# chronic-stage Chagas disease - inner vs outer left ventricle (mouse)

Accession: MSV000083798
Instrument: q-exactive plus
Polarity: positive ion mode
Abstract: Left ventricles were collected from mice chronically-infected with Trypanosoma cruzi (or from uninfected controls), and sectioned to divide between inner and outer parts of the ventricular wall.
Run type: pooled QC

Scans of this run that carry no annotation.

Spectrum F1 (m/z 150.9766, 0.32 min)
150.9766 (14) 146.0291 (12) 134.0348 (7) 128.0192 (100) 118.0348 (12) 110.0085 (12) 105.0561 (12) 105.0036 (33)
100.0245 (71) 89.0599 (35) 86.9930 (25) 82.9454 (20) 82.0142 (14) 57.0535 (12)

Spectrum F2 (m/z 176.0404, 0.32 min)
176.0405 (37) 158.0299 (15) 134.0187 (100) 86.9933 (24) 62.9823 (7)

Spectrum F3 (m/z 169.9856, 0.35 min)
169.9856 (100) 152.0218 (22) 93.0577 (1)

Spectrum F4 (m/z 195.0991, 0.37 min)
195.0992 (5) 154.9689 (100) 138.0661 (4) 133.0858 (8) 89.0601 (43) 62.9824 (68)

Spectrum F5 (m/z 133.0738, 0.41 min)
91.0585 (100) 90.0553 (56) 88.0588 (5) 87.1000 (5) 87.0266 (6)

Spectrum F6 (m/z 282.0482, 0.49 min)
282.0493 (37) 249.0255 (4) 214.0059 (49) 213.9755 (20) 212.9711 (17) 169.9852 (53) 155.9721 (20) 154.9688 (22)
150.0772 (100) 135.0026 (14) 70.0606 (5) 70.0567 (9) 62.9823 (6) 60.0563 (81)

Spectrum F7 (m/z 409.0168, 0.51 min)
236.9976 (100) 216.9901 (47) 201.2397 (4) 132.9871 (37) 103.0132 (8) 62.9823 (5)

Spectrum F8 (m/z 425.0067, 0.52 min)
425.0067 (34) 231.0057 (100) 216.9902 (89)

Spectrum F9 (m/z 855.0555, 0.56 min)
647.0384 (11) 439.0221 (79) 231.0056 (100)

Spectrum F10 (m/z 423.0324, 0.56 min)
236.9976 (100) 231.0057 (55) 147.0027 (4) 132.9871 (38) 103.0133 (8) 62.9823 (4)

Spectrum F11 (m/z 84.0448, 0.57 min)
84.0448 (100) 56.0502 (22)

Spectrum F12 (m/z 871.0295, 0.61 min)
663.0131 (8) 647.0399 (6) 454.9962 (100) 439.0224 (35) 246.9795 (60) 231.0057 (57)
